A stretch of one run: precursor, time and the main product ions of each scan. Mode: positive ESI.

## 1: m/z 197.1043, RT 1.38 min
197.104 254
169.106 266
155.048 75
154.044 999
153.036 193
141.107 120
138.034 290
124.078 455
123.008 74
110.034 91
100.037 114
98.021 299
72.037 143
70.021 480

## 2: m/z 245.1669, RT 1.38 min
181.072 999
154.044 413
153.073 101
153.036 71
125.037 359
120.046 569
118.982 87
110.034 107
103.016 101
98.021 164
86.056 985
84.039 71
70.020 199
69.025 103

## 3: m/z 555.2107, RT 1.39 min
378.094 90
377.093 446
360.084 60
359.080 291
336.082 152
335.079 999
332.111 39
331.107 36
318.070 69
317.067 370
300.060 35
299.055 196
296.087 44
280.080 63

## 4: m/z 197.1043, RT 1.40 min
197.104 262
195.063 66
169.106 217
155.048 75
154.044 999
153.037 215
141.107 131
138.034 261
124.078 481
110.035 70
100.038 92
98.021 290
72.037 155
70.021 504

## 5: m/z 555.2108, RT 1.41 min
378.096 83
377.092 335
360.084 43
359.080 316
336.082 169
335.079 999
331.106 43
318.070 71
317.068 385
299.056 216
280.081 62
261.106 42
244.108 30
136.043 34

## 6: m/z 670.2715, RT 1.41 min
410.145 34
335.078 27
282.076 27
281.082 61
280.081 999
261.106 105

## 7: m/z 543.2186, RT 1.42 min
373.160 23
335.080 72
317.068 33
284.092 159
283.089 999
280.080 107
279.053 25
261.105 43
244.109 46
226.096 20
203.076 27
155.052 22

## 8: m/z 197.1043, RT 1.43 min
197.104 247
169.106 227
155.048 81
154.044 999
153.036 207
141.107 123
138.034 274
124.078 458
123.009 64
110.034 95
100.038 99
98.021 267
72.037 118
70.021 429

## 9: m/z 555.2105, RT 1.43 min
378.094 69
377.092 351
360.082 44
359.079 279
336.083 120
335.079 999
331.106 38
318.071 70
317.067 332
299.055 165
280.080 36
261.106 50
247.088 29
136.043 54

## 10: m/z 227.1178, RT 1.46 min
227.118 398
199.120 328
181.070 115
170.041 999
158.066 233
156.051 121
153.109 272
143.042 263
136.080 360
125.038 130
114.056 107
114.020 364
86.055 382
86.020 462

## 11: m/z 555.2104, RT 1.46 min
377.092 393
359.080 326
336.083 148
335.079 999
332.107 55
331.105 70
318.070 65
317.068 313
299.055 211
296.085 53
280.083 53
261.106 73
247.087 58
136.043 56

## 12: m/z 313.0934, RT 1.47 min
313.093 132
289.089 142
271.080 87
253.012 68
211.976 90
194.973 97
176.962 115
156.050 95
134.964 203
130.034 61
116.951 417
110.035 123
98.937 999
84.039 59

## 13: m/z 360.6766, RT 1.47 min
336.081 222
335.079 999
319.110 125
318.073 73
317.067 384
299.055 184
197.105 89
176.091 80
129.069 234
116.035 138
110.035 228
98.937 58
86.057 62
84.040 55

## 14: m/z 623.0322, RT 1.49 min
623.031 912
558.014 353
541.005 112
540.003 999
477.984 387
475.989 224
457.977 65
455.981 214
415.965 149
413.969 168
393.962 251
351.950 99
331.942 158
289.928 86

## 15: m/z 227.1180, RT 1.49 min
227.117 351
199.120 240
170.041 999
168.053 60
158.068 119
153.109 193
153.035 55
143.044 92
136.080 374
114.056 111
114.019 330
86.056 344
86.019 434
68.005 113

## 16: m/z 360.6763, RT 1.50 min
336.080 183
335.080 999
319.112 172
317.068 432
299.054 275
226.097 78
202.023 79
176.092 120
129.069 253
116.036 218
110.035 353
98.937 81
84.040 79
70.021 98

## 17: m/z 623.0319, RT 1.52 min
623.031 999
558.015 331
541.007 103
540.003 988
477.984 360
475.988 216
457.978 65
455.981 204
415.965 135
413.968 151
393.961 220
351.949 87
331.940 115
289.927 80

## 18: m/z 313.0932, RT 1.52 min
313.091 93
289.092 121
271.079 101
194.974 144
179.091 71
176.962 156
152.976 64
134.964 237
129.068 65
116.951 431
110.036 145
98.937 999
84.039 68
70.021 69

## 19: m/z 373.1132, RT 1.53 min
333.039 593
331.104 224
315.031 176
313.093 180
295.082 113
289.094 109
208.978 142
194.976 254
176.963 161
136.041 141
134.965 214
129.069 246
116.951 316
98.937 999

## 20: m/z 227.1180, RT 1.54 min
227.118 456
199.120 309
170.041 999
153.109 274
153.035 70
143.047 112
136.081 280
126.010 71
125.037 110
114.057 132
114.019 504
86.055 418
86.019 562
68.005 136

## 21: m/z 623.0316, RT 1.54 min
623.031 999
558.015 352
541.007 98
540.003 999
477.984 383
475.989 248
457.979 56
455.982 202
415.964 153
413.969 149
393.961 243
351.949 91
331.941 131
289.928 90

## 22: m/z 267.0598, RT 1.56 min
197.106 60
181.001 77
166.058 82
146.029 60
130.970 106
129.069 57
121.050 107
120.046 999
110.036 150
107.011 75
103.016 86
98.936 71
72.037 425
70.021 68

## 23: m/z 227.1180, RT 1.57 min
227.118 598
199.120 391
171.047 95
170.041 999
169.031 87
153.109 276
143.047 104
136.080 482
125.037 230
114.056 170
114.019 507
86.055 431
86.019 664
68.005 251

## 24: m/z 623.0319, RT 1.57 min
623.031 967
558.015 336
541.005 101
540.003 999
477.984 380
475.988 222
457.977 74
455.980 191
415.964 131
413.968 162
393.962 233
351.949 79
331.941 142
289.928 72

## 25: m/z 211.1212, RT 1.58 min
211.122 536
183.124 266
155.125 82
154.044 999
153.036 101
138.097 850
134.027 86
127.052 122
114.056 260
110.034 173
98.022 395
86.056 175
72.001 85
70.022 706

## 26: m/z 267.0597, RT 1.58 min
197.101 73
181.001 66
166.057 131
162.988 71
146.028 68
121.050 100
120.046 999
116.951 48
110.034 173
107.012 52
103.017 186
98.937 111
72.037 230
70.022 70

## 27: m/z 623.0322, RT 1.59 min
623.031 925
558.015 327
541.005 117
540.003 999
477.984 420
475.988 221
457.977 79
455.982 229
415.964 145
413.969 166
393.962 247
351.950 97
331.942 150
289.928 86

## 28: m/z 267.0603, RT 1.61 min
203.057 105
176.030 80
166.061 166
162.989 74
146.025 68
136.043 97
121.050 66
120.046 999
103.017 135
98.937 114
86.057 95
84.041 115
72.037 419
70.020 136

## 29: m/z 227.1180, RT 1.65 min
227.118 850
199.120 356
170.041 621
154.093 116
153.109 196
143.051 117
136.080 528
125.037 162
114.056 416
114.019 534
86.056 188
86.019 999
72.000 147
68.005 220

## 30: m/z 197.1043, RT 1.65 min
197.103 198
195.063 320
169.106 195
154.044 708
153.036 163
139.037 132
138.034 999
132.926 174
124.078 335
123.009 206
110.035 382
98.937 137
98.022 240
70.021 312

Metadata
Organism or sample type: Paenibacillus
Acquired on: impact HD
Run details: time: 96 h; material: bacterial culture extract; medium: BHI
Data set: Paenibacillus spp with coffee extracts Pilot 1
